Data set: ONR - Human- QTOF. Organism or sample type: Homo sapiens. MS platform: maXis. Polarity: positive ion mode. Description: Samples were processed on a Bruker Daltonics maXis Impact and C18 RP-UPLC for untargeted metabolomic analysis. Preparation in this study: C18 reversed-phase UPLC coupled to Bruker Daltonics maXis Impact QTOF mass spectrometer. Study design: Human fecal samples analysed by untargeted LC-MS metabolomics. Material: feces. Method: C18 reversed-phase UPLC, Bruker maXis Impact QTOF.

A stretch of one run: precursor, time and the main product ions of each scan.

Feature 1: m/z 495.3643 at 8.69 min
495.3669:100 493.3453:39 492.3355:18 449.3250:14 321.2325:4 215.1778:4 185.1335:3 167.0714:6 149.1347:4 139.0778:6 125.0972:5 125.0580:3 95.0511:4 93.0713:6

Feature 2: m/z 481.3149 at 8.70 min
481.3156:100 479.3375:53 479.2476:5 478.3250:14 443.3503:8 363.2486:12 281.1668:10 223.1307:6 223.0852:5 201.1469:14 175.1474:5 161.0943:6 139.1121:5 105.0680:6

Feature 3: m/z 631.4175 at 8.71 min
631.4175:100 629.4078:74 628.3936:11 565.3563:8 515.3075:5 513.3534:9 475.3446:5 335.1817:6 333.1655:34 321.2471:5 317.1733:7 307.1906:7 263.1637:6 249.1096:6

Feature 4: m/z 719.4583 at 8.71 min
719.4660:77 717.4509:100 716.4743:60 715.4498:8 561.3333:8 419.2316:12 401.2274:10 399.2186:8 377.2272:9 227.1302:11 223.0951:7 179.1063:9 171.1044:7 165.0885:7

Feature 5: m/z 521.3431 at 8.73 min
521.3434:88 519.3644:100 519.2573:15 518.3524:18 487.3066:6 473.2827:5 377.2015:6 263.1608:6 249.1462:6 209.0810:10 197.1359:5 175.1116:6 163.1104:5 71.0843:6

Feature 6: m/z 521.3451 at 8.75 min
521.3453:76 519.3638:100 519.2634:11 518.3527:16 281.1748:7 263.1628:11 250.1505:6 249.1474:5 211.0946:9 203.1077:6 165.1260:5 163.0738:6 125.0965:6 99.0808:5

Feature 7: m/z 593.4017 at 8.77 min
593.4034:100 591.3851:100 590.4066:25 554.3477:6 532.3802:6 475.3076:6 347.2592:6 318.1813:7 283.1129:7 279.1586:7 263.1644:7 167.1089:7 153.0906:7 147.1190:7

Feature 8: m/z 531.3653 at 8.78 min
531.3616:100 529.3519:39 403.2426:6 323.2522:5 322.2437:11 321.2406:51 313.2719:7 251.1234:5 234.1216:5 233.1161:49 227.1281:9 125.0955:7 119.0859:7 95.0867:6

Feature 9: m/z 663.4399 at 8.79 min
663.4437:72 661.4326:100 660.4652:17 660.4222:22 547.3573:13 545.3420:16 519.3341:6 363.1766:5 361.2068:5 347.2204:17 311.2932:14 249.1486:7 149.0952:7 136.0614:10

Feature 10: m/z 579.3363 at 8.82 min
577.4051:100 576.3893:10 319.0565:7 275.0673:4 263.9992:6 263.1607:5 262.9941:52 249.1528:4 244.9848:12 235.0002:15 219.0076:8 216.9881:9 180.9881:24 165.0880:4

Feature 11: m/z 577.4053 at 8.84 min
577.4072:100 575.3869:52 574.3820:10 431.2773:5 391.2452:4 335.2197:6 295.1522:4 277.1398:4 263.1622:6 262.9949:18 244.9838:5 234.9998:6 180.9872:12 162.9768:4

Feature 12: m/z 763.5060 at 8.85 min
763.5049:100 761.4818:71 760.4941:29 506.2708:6 461.3320:7 445.3217:6 439.2169:6 393.2280:6 267.1204:6 227.1319:8 221.1122:6 125.0962:7 121.1020:6 111.0444:6

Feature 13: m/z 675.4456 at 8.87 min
673.4293:85 672.9330:61 672.4370:100 672.3722:6 619.4208:6 531.3331:9 361.2020:6 345.1945:6 331.1891:8 227.1270:6 191.1052:7 155.1087:7 123.0412:9 95.0864:7

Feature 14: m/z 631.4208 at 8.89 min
631.4290:100 629.4050:78 628.9046:18 628.4079:30 517.3223:5 435.3114:5 363.2161:4 335.1843:5 333.1679:16 331.1789:4 317.1770:6 305.1679:4 163.1082:5 109.1030:5

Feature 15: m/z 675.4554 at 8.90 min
675.4556:100 673.9389:12 673.4315:83 672.9341:37 672.4348:72 543.3292:9 515.3673:8 321.1731:5 317.1725:7 223.0991:5 153.0914:6 140.0689:5 109.1002:5 95.0868:5

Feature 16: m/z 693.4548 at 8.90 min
693.4556:66 691.4882:100 690.4450:30 677.4669:7 575.3557:7 505.3259:7 393.2298:7 349.2000:7 347.2178:7 333.2020:7 311.2909:7 227.1304:6 209.1134:6 193.1238:6

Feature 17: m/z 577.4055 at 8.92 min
577.4092:100 575.3906:62 575.3104:3 574.4146:6 459.3072:4 377.2292:3 333.2021:4 291.1947:3 279.1542:4 269.1339:4 263.1622:5 249.1091:4 95.0880:5 95.0484:3

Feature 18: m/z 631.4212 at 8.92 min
631.4213:100 629.9005:7 629.4020:66 628.9086:43 628.4066:62 515.3689:7 441.3320:7 431.2775:4 363.2153:7 333.1715:11 319.1892:5 195.1006:6 193.1210:5 155.1074:5

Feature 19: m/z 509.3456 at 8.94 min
509.3464:100 507.3335:34 506.3586:11 313.2749:16 283.2597:12 256.2648:6 209.1174:5 197.0789:20 191.1778:5 175.1105:6 167.1057:5 137.0975:5 123.0432:10 109.1022:5

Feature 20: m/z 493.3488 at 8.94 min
493.3500:100 491.3338:54 491.2961:18 490.3154:7 448.3097:10 447.3058:5 359.2169:12 347.2196:15 345.1707:5 147.1145:5 135.0790:6 97.0614:6

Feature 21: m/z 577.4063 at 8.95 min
577.4051:81 575.3910:100 575.2894:4 574.3753:9 461.3198:3 335.2199:4 295.1545:6 291.1979:5 279.1594:3 261.1472:4 125.0939:4 121.1003:4 95.0866:4 83.0858:3

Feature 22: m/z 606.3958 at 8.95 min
606.3996:100 604.4354:23 604.3915:19 603.4373:64 603.3868:43 535.3630:6 490.1423:6 359.2130:5 305.1774:6 283.2613:8 279.1576:4 263.1604:9 211.0970:7 195.1012:4

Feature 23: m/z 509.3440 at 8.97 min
509.3423:100 507.4057:4 507.3293:28 506.3514:10 506.3009:5 313.2737:4 283.2711:7 256.2609:5 253.1046:5 203.1419:10 197.0771:13 193.0841:6 151.0773:4 123.0451:4

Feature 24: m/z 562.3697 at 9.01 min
562.3680:100 560.4051:16 560.1325:20 559.4092:41 559.1319:18 327.3364:18 311.3127:9 310.3115:68 309.3267:12 299.3050:17 283.2808:9 282.2798:52 281.2969:9 261.1497:11

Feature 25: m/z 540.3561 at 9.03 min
540.3555:100 538.3772:10 538.3533:9 537.3400:21 355.0655:15 299.0610:7 285.0120:10 281.0498:8 267.0000:6 253.1026:7 224.0650:6 223.0625:16 177.0892:6 109.1038:9

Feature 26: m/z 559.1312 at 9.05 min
559.1343:100 557.3606:20 411.3656:12 357.0704:6 347.2546:8 313.2764:13 285.0115:6 261.1467:14 233.1116:7 225.0458:6 181.1210:7 145.0961:6 121.0996:6 109.1032:12

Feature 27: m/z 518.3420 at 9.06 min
518.3426:100 516.3946:10 515.3726:22 515.2487:6 313.2762:14 291.2018:6 209.0766:10 123.0415:6 119.0908:6

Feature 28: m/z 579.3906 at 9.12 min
579.3859:100 577.4049:91 576.3990:29 546.3516:6 545.3393:29 523.3658:5 519.3662:8 321.1357:5 313.2755:7 289.1081:7 267.1235:7 263.1574:6 235.1304:6 233.0751:6

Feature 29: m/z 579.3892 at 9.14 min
577.4064:100 576.3930:19 546.3434:12 545.3425:55 523.3551:9 313.2752:13 289.0996:6 279.1608:6 277.1430:5 265.1061:5 233.0762:12 105.0743:5 97.1008:5 95.0852:6

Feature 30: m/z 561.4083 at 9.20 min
561.4084:58 559.5159:19 559.3833:35 559.1285:27 501.4009:11 327.3360:17 311.3145:10 310.3099:89 309.3284:21 299.3053:20 282.2793:100 281.2963:14 263.1624:37 233.1150:25

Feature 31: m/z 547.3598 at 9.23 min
547.3600:100 545.3500:48 531.3398:6 371.9282:6 298.3479:17 80.9469:7

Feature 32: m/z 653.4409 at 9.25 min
653.4366:100 651.4374:49 650.4333:26 591.3757:5 507.2908:7 466.3417:6 465.3358:7 463.3051:8 311.2898:7 297.2719:5 283.2597:5 281.1848:6 211.0976:5 109.0667:5

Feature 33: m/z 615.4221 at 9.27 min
615.4241:60 613.4093:34 613.3622:13 335.1960:7 321.2453:7 318.1804:19 317.1704:100 315.1547:10 291.1542:6 285.2462:7 255.1232:7 158.1038:9 135.0807:6 109.1008:11

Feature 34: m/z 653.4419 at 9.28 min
653.4395:100 651.4771:21 651.4144:35 650.4426:22 650.3920:7 609.4459:6 607.4283:6 465.3299:13 359.1838:6 347.2160:5 317.1695:5 293.1290:7 211.0911:7 163.0730:9

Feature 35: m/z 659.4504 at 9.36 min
659.4504:100 657.4396:58 656.9373:10 656.4241:16 603.3912:11 385.2329:12 360.1937:11 345.2033:10 305.1735:17 219.1343:11 197.0779:11 157.1014:11 153.0901:10 127.1127:11

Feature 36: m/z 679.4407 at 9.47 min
679.4459:100 677.4584:52 676.4414:12 505.3499:9 431.2826:5 423.1981:8 365.1596:5 347.2183:5 311.2959:11 211.0937:4 197.0815:7 169.1216:5 140.0689:5

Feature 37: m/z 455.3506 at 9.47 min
455.3489:100 453.3366:5 413.3445:4 387.2453:4 275.2674:4 244.8417:4 149.1331:3 137.0986:4 123.1197:4

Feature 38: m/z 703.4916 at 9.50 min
703.4910:100 701.4697:41 700.9838:11 700.4694:17 699.9764:15 561.3864:9 503.3175:7 402.2423:10 401.2284:26 267.1180:6 265.1049:9 191.1056:6 187.1515:6 121.1016:6

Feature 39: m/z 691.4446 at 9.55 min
691.4412:100 689.4615:80 688.4478:30 505.3515:26 503.3349:7 484.3703:8 483.3811:7 443.2143:6 437.2163:7 253.1387:7 227.1285:11 211.0941:12 209.0802:11 153.0890:6

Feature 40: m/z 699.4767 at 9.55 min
699.4744:100 697.4664:13 697.3970:8 696.4678:6 401.2324:21 387.2545:4 311.2929:5 211.0954:5 125.0929:4

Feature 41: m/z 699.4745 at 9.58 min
699.4746:100 697.4654:14 696.4683:13 633.1599:5 610.4536:6 609.4520:19 403.2422:4 402.2361:7 401.2302:20 311.2931:4 211.0933:6 197.0753:5 171.0942:5 123.0405:5

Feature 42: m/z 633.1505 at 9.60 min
633.1502:100 631.4222:10 630.3970:3 358.0672:3 357.0690:6 356.0744:4 355.0660:3 300.0643:3 299.0616:2 285.0089:3 283.2565:2 281.0496:2 225.0597:4 223.0612:6

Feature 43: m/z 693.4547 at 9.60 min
693.4581:100 691.4728:31 690.4685:7 635.1462:5 633.1575:7 551.3800:4 506.3532:5 505.3451:10 437.2157:7 347.2170:6 251.1245:4 227.1276:4 211.0945:11 159.1187:3

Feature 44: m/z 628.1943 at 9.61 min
371.0992:23 359.0299:26 357.0701:21 356.0707:47 355.0703:100 299.0618:49 287.0074:16 285.0092:48 281.0505:13 266.9967:14 225.0441:22 224.0637:18 223.0643:63 207.0344:12

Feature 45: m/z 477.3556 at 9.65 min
477.3526:100 475.3253:13 249.1755:6 207.1356:5 184.8886:8 123.0412:6 121.0650:5 121.0096:7

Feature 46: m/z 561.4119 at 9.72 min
559.5112:10 559.3953:10 558.3799:4 327.3370:15 321.2398:8 310.3123:90 309.3274:19 300.3109:3 299.3065:16 283.2834:9 282.2787:100 281.2953:15 264.1691:5 263.1631:20

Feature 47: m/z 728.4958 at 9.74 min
728.4980:100 726.4698:7 725.4767:6 685.4448:8 588.5528:5 587.5538:8 431.2743:6 401.2247:8 297.0992:4 184.1016:4 181.1206:5 117.0900:5

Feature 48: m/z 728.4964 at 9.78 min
728.4971:100 725.5165:5 686.4505:5 685.4307:12 640.4637:7 587.5616:5 511.4016:5 446.7166:5 431.2734:5 339.2650:5 237.1138:9 227.1272:5

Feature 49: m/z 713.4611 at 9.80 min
713.4565:4 711.5980:2 711.5081:5 711.4651:4 711.3972:2 625.4649:6 624.4683:51 623.4658:100 413.3795:6 212.0957:4 211.0938:54 209.0879:3 197.0762:3 153.0939:3

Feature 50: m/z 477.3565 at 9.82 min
477.3555:100 475.4092:11 419.2569:7 363.1976:7 362.1988:49 361.1936:13 307.1400:9 306.1322:19 250.0708:8 249.0689:13 244.8438:9 242.8484:9 184.8860:15 80.9472:8

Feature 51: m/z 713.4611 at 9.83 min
713.4589:8 711.4462:5 710.5204:3 710.4613:3 625.4670:8 624.4698:39 623.4635:100 435.3588:4 267.1187:3 249.1071:3 211.0939:39 195.0966:4

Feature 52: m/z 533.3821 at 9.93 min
533.3812:100 531.3827:11 530.4084:2 283.1170:2 282.2792:8 242.8468:3 227.1260:2 197.0747:2 184.8914:6 151.0741:2 123.0451:2 80.9494:5

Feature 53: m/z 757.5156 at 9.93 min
757.5222:100 755.5767:5 755.5075:7 755.4461:6 754.5096:3 227.1307:6 209.1191:4 181.0838:5 123.0420:5

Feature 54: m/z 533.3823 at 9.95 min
533.3817:100 531.3691:10 531.2922:2 295.1528:2 282.2815:5 251.0881:1 242.8473:2 193.0820:2 173.0790:2 109.1036:2

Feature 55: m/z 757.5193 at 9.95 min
757.5156:100 755.5081:4 755.4515:4 284.8106:4 283.1151:3 227.1261:4 123.0406:3

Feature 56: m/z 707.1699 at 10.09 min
707.1689:100 705.4913:5 705.4361:2 431.0875:2 373.0991:2 357.0687:4 356.0739:3 355.0720:4 343.0134:2 299.0653:3 285.0158:2 226.0407:2 225.0399:2 223.0640:4

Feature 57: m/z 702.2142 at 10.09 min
430.0875:14 429.0897:29 371.1008:20 360.0274:13 359.0277:27 357.0686:18 356.0693:42 355.0712:100 341.0187:23 299.0618:44 285.0080:24 281.0515:20 225.0431:17 223.0641:53

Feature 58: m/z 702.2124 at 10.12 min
429.0893:29 371.1001:31 360.0258:19 359.0280:50 357.0682:30 356.0724:49 355.0687:100 341.0159:28 299.0634:55 285.0121:28 281.0487:22 267.0002:20 225.0442:19 223.0631:50

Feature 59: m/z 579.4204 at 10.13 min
579.4215:100 577.4028:31 576.5145:8 576.3793:6 293.1349:6 211.0927:6 184.8887:6 151.1146:6 123.0430:10

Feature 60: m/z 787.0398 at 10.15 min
787.0383:100 785.5386:14 783.5320:3 123.0422:2
